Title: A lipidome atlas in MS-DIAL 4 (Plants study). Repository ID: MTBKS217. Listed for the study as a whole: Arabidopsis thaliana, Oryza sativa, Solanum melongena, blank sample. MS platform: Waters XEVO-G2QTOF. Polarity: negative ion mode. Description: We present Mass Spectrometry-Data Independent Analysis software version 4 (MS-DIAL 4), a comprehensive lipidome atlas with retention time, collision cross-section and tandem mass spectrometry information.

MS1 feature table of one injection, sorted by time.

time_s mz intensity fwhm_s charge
43 178.9769 6.1e2 8 -
43 136.0505 3.9e2 2 -
43 259.8163 3.1e2 3 -
43 127.8688 2.5e2 6 -
43 640.2870 4.9e2 6 -
43 578.2961 3.2e2 2 -
43 106.0428 3.1e2 2 -
44 195.8098 4.0e2 3 -
44 322.7147 4.0e2 13 -
44 257.8215 6.2e2 3 -
44 352.0774 4.1e2 2 -
44 125.8744 2.4e2 5 -
44 320.7178 3.8e2 3 -
44 261.8909 3.5e2 4 -
44 477.9542 3.2e2 2 -
44 341.9129 2.5e2 3 -
44 255.8250 6.4e2 2 -
45 137.0085 2.6e2 2 -
45 160.8421 2.6e2 8 -
45 577.2843 7.8e2 5 -
45 624.3078 5.8e2 3 -
45 145.9284 4.4e2 3 -
45 614.2788 3.8e2 2 -
45 125.8732 3.0e2 15 -
45 324.7197 2.8e2 2 -
46 341.0519 4.6e2 2 -
46 309.2071 5.1e2 4 -
46 613.2674 4.8e2 3 -
46 352.0737 3.8e2 2 -
46 221.8446 7.4e2 4 -
46 693.3430 6.1e2 3 1
46 578.2935 3.0e2 2 -
46 352.0833 2.8e2 2 -
46 123.0566 2.7e2 5 -
47 303.9394 4.8e2 2 -
47 197.8042 4.0e2 2 -
47 259.8153 3.0e2 2 -
47 206.9712 5.6e2 4 -
47 146.9353 3.6e2 1 -
48 578.2835 2.5e2 3 -
48 210.9468 4.1e2 6 -
48 116.9290 3.0e2 6 -
48 144.8801 4.4e2 2 -
48 231.9285 3.1e2 2 -
49 229.8725 3.5e2 4 -
49 195.8120 3.2e2 4 -
49 309.2023 3.0e2 2 -
49 205.8433 3.0e2 3 -
49 693.3321 7.1e2 3 -
49 146.9399 3.0e2 2 -
49 125.8701 3.4e2 2 -
49 207.8330 2.6e2 1 -
50 223.8374 3.2e2 1 -
50 261.8929 3.2e2 6 -
50 191.0532 2.6e2 3 -
50 257.8182 6.8e2 8 -
50 256.9541 4.9e2 5 -
50 320.7144 4.1e2 5 -
50 694.3430 4.0e2 4 -
50 106.0397 3.6e2 3 -
50 259.8196 2.7e2 2 -
50 309.2124 4.8e2 3 -
51 144.8760 3.1e2 4 -
51 101.9325 4.2e2 12 -
51 263.8908 3.8e2 3 -
51 255.8228 7.1e2 4 -
52 206.9744 6.0e2 4 -
52 215.8704 3.5e2 9 -
52 658.2771 3.0e2 5 -
52 745.1622 2.8e2 6 -
52 620.3041 6.3e2 7 -
52 399.9362 3.5e2 6 -
53 178.9775 5.2e2 7 -
53 123.0572 4.6e2 5 -
53 322.7100 2.8e2 5 -
53 146.9382 2.8e2 8 -
53 733.3034 2.6e2 8 -
53 656.2793 7.6e2 8 -
53 299.0012 3.5e2 5 -
53 737.2346 2.8e2 6 -
53 720.2311 2.7e2 4 -
54 744.1613 6.3e2 4 -
54 679.3247 3.7e2 3 -
55 657.2754 7.8e2 8 -
55 717.2626 5.4e2 5 -
55 704.3117 2.4e2 5 -
55 780.2838 7.4e2 4 1
55 703.3310 2.8e2 7 -
55 191.0561 2.7e2 5 -
56 116.9245 2.7e2 3 -
56 764.2190 3.3e2 5 -
56 145.9307 2.5e2 5 -
57 129.9347 4.3e2 9 -
57 136.0516 3.6e2 6 -
57 210.9518 3.4e2 3 -
57 124.0515 3.2e2 3 -
57 719.2306 5.7e2 7 -
57 265.1465 5.6e2 3 -
57 106.0394 4.0e2 3 -
57 780.1476 3.6e2 4 -
57 127.0508 3.3e2 2 -
57 745.1721 3.0e2 4 -
57 746.1575 2.6e2 7 -
58 263.8893 3.6e2 3 -
59 261.8914 3.9e2 3 -
59 206.9733 4.9e2 8 -
59 107.0241 2.6e2 4 -
59 341.0481 2.6e2 4 -
60 146.9330 4.4e2 4 -
60 159.9784 3.3e2 2 -
60 265.1510 3.7e2 3 -
60 134.0371 2.9e2 4 -
60 207.8344 2.6e2 8 -
60 223.8413 2.5e2 4 -
60 320.7144 3.7e2 3 -
61 146.9431 6.1e2 2 -
61 178.9804 4.5e2 5 -
61 297.8710 4.2e2 2 -
61 610.1409 2.5e2 5 -
61 215.8689 3.3e2 5 -
61 399.9327 2.9e2 3 -
61 124.0525 4.7e2 2 -
61 197.8058 4.0e2 2 -
61 123.0549 2.6e2 3 -
61 187.9401 2.5e2 2 -
62 311.2227 7.5e2 3 -
62 207.8344 2.6e2 8 -
62 205.8431 3.9e2 2 -
62 195.8109 3.4e2 3 -
62 162.8388 2.6e2 7 -
62 299.8678 3.5e2 3 -
63 523.2503 4.0e2 4 -
63 199.8065 3.6e2 1 -
63 322.7218 3.3e2 2 -
63 144.8805 3.1e2 10 -
63 106.0411 2.6e2 6 -
63 200.8577 3.3e2 1 -
63 522.2555 2.7e2 2 -
63 485.2782 3.9e2 5 -
63 593.2753 2.6e2 2 -
63 101.9337 3.0e2 4 -
64 139.0509 3.0e2 1 -
64 320.7208 3.1e2 2 -
64 645.2657 3.0e2 2 -
65 548.2769 7.1e2 3 -
65 160.8448 2.6e2 2 -
65 116.9269 3.3e2 3 -
65 197.8095 2.9e2 5 -
65 162.8425 2.8e2 2 -
65 142.8823 2.7e2 4 -
65 313.9697 4.3e2 2 -
65 256.9538 3.5e2 2 -
65 135.9047 3.2e2 2 -
65 223.8396 2.5e2 2 -
65 146.9353 3.6e2 3 -
65 231.9277 2.7e2 3 -
66 695.3519 3.9e2 2 -
66 578.2773 3.4e2 4 -
66 320.7152 3.4e2 2 -
66 150.0675 2.4e2 3 -
66 249.9774 3.2e2 2 -
66 207.8447 2.5e2 2 -
66 206.9747 4.8e2 3 -
66 313.9667 2.4e2 2 -
67 679.3220 6.1e2 5 -
67 578.2589 3.4e2 4 -
67 257.8207 6.3e2 3 -
67 190.9297 3.8e2 2 -
67 127.8718 4.1e2 2 -
67 148.0510 2.4e2 2 -
67 315.8338 3.0e2 4 -
67 159.9734 2.7e2 3 -
68 320.7207 3.8e2 6 -
68 215.8679 3.5e2 3 -
68 299.0011 2.7e2 2 -
68 303.9407 4.7e2 3 -
68 299.8672 2.9e2 5 -
68 249.9783 3.6e2 3 -
68 116.9293 2.6e2 2 -
69 160.8424 2.5e2 4 -
69 145.9280 5.9e2 2 -
69 341.9164 3.3e2 4 -
69 259.8152 2.8e2 3 -
69 505.2567 7.0e2 5 -
70 303.9370 4.8e2 4 -
70 320.7158 3.2e2 4 -
70 205.8431 3.1e2 5 -
70 199.8056 3.0e2 2 -
70 353.0910 6.2e2 2 -
70 197.8076 3.6e2 6 -
70 145.9244 3.1e2 2 -
70 259.8193 3.4e2 3 -
70 339.9201 2.8e2 2 -
71 263.8875 3.1e2 2 -
71 695.4659 2.4e2 2 -
71 134.0336 2.8e2 2 -
71 210.9455 2.4e2 2 -
71 351.0731 6.1e2 6 -
71 261.8909 3.4e2 4 -
71 297.8660 2.6e2 2 -
71 187.8625 5.1e2 1 -
72 341.0511 5.0e2 2 -
72 322.7186 3.4e2 2 -
72 124.0464 2.6e2 4 -
72 142.8859 2.4e2 4 -
72 293.2149 4.8e2 3 -
72 256.9552 4.6e2 7 -
72 803.2458 2.6e2 5 -
73 800.2239 7.7e2 7 -
73 206.9709 6.3e2 3 -
73 833.3503 2.9e2 5 -
74 1397.7341 4.6e2 4 -
74 677.3709 3.2e2 5 -
74 651.3298 3.0e2 3 -
74 1387.7071 3.4e2 5 1
74 765.3702 2.9e2 5 -
74 677.3590 2.6e2 4 -
75 178.9765 4.9e2 6 -
75 1351.7219 4.6e2 5 1
75 1389.6933 4.2e2 6 -
75 764.3835 3.0e2 6 -
75 764.2481 2.9e2 7 -
75 122.0334 2.8e2 3 -
76 714.3376 7.9e2 5 -
76 793.2952 7.6e2 6 1
76 751.3811 3.1e2 3 -
76 763.3639 2.6e2 4 -
77 360.2781 4.1e2 4 -
77 779.3148 2.5e2 5 -
77 838.1988 4.5e2 6 -
77 231.9336 2.4e2 6 -
78 816.3024 3.2e2 2 -
79 579.2939 6.6e2 5 -
79 533.3017 4.1e2 3 -
80 297.8699 3.1e2 6 -
80 263.8979 2.8e2 4 -
80 199.8081 2.7e2 5 -
80 101.9436 2.6e2 4 -
80 261.8931 3.4e2 3 -
80 341.0476 2.9e2 4 -
80 148.0524 2.4e2 5 -
81 580.2986 3.5e2 3 -
81 239.9068 3.1e2 2 -
81 476.2771 2.9e2 2 -
81 305.9388 2.4e2 2 -
81 257.8194 7.5e2 8 -
81 144.8812 3.1e2 9 -
81 205.8416 2.7e2 4 -
81 255.8243 7.6e2 5 -
81 320.7164 3.8e2 4 -
81 125.8760 2.4e2 2 -
82 116.9282 3.3e2 2 -
82 129.9361 4.0e2 2 -
82 533.2930 2.8e2 2 -
82 299.8648 2.8e2 1 -
82 399.9275 4.6e2 2 -
82 206.9709 2.4e2 2 -
82 200.8598 2.6e2 3 -
83 520.2710 3.4e2 4 -
83 306.9379 3.0e2 1 -
83 101.9350 5.1e2 4 -
83 206.9737 3.2e2 3 -
83 215.8710 2.4e2 3 -
83 693.3365 6.1e2 3 -
83 320.7165 4.6e2 4 -
83 160.8430 3.0e2 4 -
83 256.9571 2.9e2 2 -
83 913.4792 2.9e2 4 -
83 231.9338 2.8e2 4 -
83 914.4973 2.7e2 2 -
83 263.8933 2.5e2 4 -
84 144.8763 3.1e2 2 -
84 351.0732 4.6e2 7 -
84 221.8431 7.8e2 3 -
84 693.3472 4.7e2 3 -
84 145.9290 3.9e2 7 -
84 106.0400 3.5e2 5 -
84 210.9490 2.7e2 3 -
84 125.8725 3.4e2 7 -
84 159.9792 2.8e2 3 -
85 322.7155 3.6e2 6 -
85 297.8733 3.3e2 6 -
85 259.8181 2.6e2 2 -
87 221.8420 7.8e2 7 -
87 137.0121 4.1e2 4 -
87 606.1237 4.3e2 5 -
87 299.8685 3.8e2 10 -
87 570.1516 3.4e2 5 -
87 134.0352 3.0e2 8 -
88 579.2301 4.2e2 5 -
88 399.9332 2.9e2 7 -
88 295.2279 2.8e2 3 -
88 199.8078 2.6e2 5 -
88 963.5251 5.1e2 3 -
88 608.1218 4.3e2 3 -
88 195.8093 3.0e2 7 -
88 563.2959 2.6e2 5 -
88 102.9448 2.6e2 6 -
89 124.0514 2.8e2 10 -
90 674.1461 7.2e2 4 -
90 676.1519 7.0e2 3 -
90 638.1749 6.0e2 4 -
90 627.2951 2.9e2 3 -
91 513.3047 7.5e2 4 1
91 509.2559 5.7e2 5 1
91 159.9763 4.6e2 6 -
91 536.2706 6.6e2 5 -
91 159.9800 3.4e2 6 -
91 597.3355 3.0e2 5 -
91 401.9220 2.7e2 6 -
92 556.2901 4.2e2 6 -
92 677.3713 4.0e2 8 -
92 578.3087 2.6e2 6 -
93 677.3824 7.1e2 5 -
93 616.3029 5.2e2 3 -
94 554.3045 7.6e2 6 -
94 162.8401 3.6e2 9 -
94 712.2606 2.4e2 6 -
94 134.0339 3.0e2 5 -
94 632.3192 2.6e2 4 -
95 710.2640 4.0e2 5 -
95 678.3092 3.9e2 7 -
95 169.8764 3.4e2 8 -
95 199.8058 2.8e2 9 -
95 197.8088 5.3e2 11 -
95 610.1345 3.9e2 4 -
97 255.8182 7.1e2 8 -
97 351.0756 5.8e2 4 -
97 583.1994 5.6e2 4 -
97 357.8812 2.8e2 5 -
98 297.8680 4.4e2 6 -
98 145.9290 3.5e2 5 -
98 597.3110 3.0e2 5 -
98 421.2406 2.4e2 4 -
99 667.0663 7.5e2 7 1
99 259.8182 4.6e2 7 -
99 101.9325 5.2e2 7 -
100 124.0483 4.2e2 5 -
100 565.3308 6.2e2 1 -
100 200.8602 4.4e2 1 -
100 148.0504 2.7e2 4 -
100 195.8102 4.2e2 4 -
100 187.9422 2.8e2 6 -
100 129.9343 2.8e2 1 -
100 667.0571 6.3e2 2 -
100 477.2870 6.3e2 2 -
100 693.4431 2.7e2 3 -
101 243.8972 2.9e2 2 -
101 146.9697 2.7e2 1 -
101 341.0534 2.4e2 3 -
101 477.2780 4.6e2 2 -
101 299.8704 3.9e2 2 -
101 324.7140 2.6e2 2 -
102 322.7157 4.2e2 5 -
102 261.8940 4.0e2 9 -
102 116.9281 3.6e2 2 -
102 305.9330 2.8e2 2 -
102 737.3961 2.8e2 2 -
102 159.9698 2.4e2 2 -
102 679.3610 4.7e2 2 -
102 320.7149 4.0e2 4 -
102 145.9271 3.6e2 2 -
102 115.9222 3.0e2 4 -
103 142.8833 4.0e2 1 -
103 679.3492 5.7e2 3 1
103 210.9484 3.6e2 3 -
103 159.9767 3.1e2 2 -
103 145.9302 3.4e2 2 -
103 509.2947 3.1e2 2 -
103 129.9376 2.5e2 4 -
104 299.8647 5.6e2 1 -
104 701.3818 4.4e2 2 -
104 297.8692 3.8e2 5 -
104 146.9239 3.7e2 2 -
104 509.2857 3.2e2 3 -
105 716.3768 6.2e2 3 -
105 178.9738 2.5e2 2 -
105 540.3351 5.3e2 2 -
105 399.9293 5.1e2 2 -
105 671.4552 3.3e2 2 -
105 695.4735 3.6e2 5 -
105 148.0524 2.8e2 2 -
106 110.0407 2.5e2 6 -
106 351.0712 3.9e2 6 -
106 137.0339 3.1e2 2 -
106 206.9696 2.8e2 4 -
106 195.8096 4.3e2 3 -
106 144.8824 3.2e2 4 -
107 353.0894 4.6e2 3 -
107 259.8139 3.6e2 7 -
107 261.8898 2.9e2 6 -
107 197.8055 3.4e2 5 -
107 341.0532 3.3e2 2 -
107 123.0538 2.5e2 5 -
108 116.9329 2.5e2 5 -
108 221.8422 7.3e2 14 -
108 578.3156 6.4e2 4 -
108 671.4677 3.7e2 3 -
108 608.3300 2.7e2 3 -
108 581.3170 2.5e2 3 -
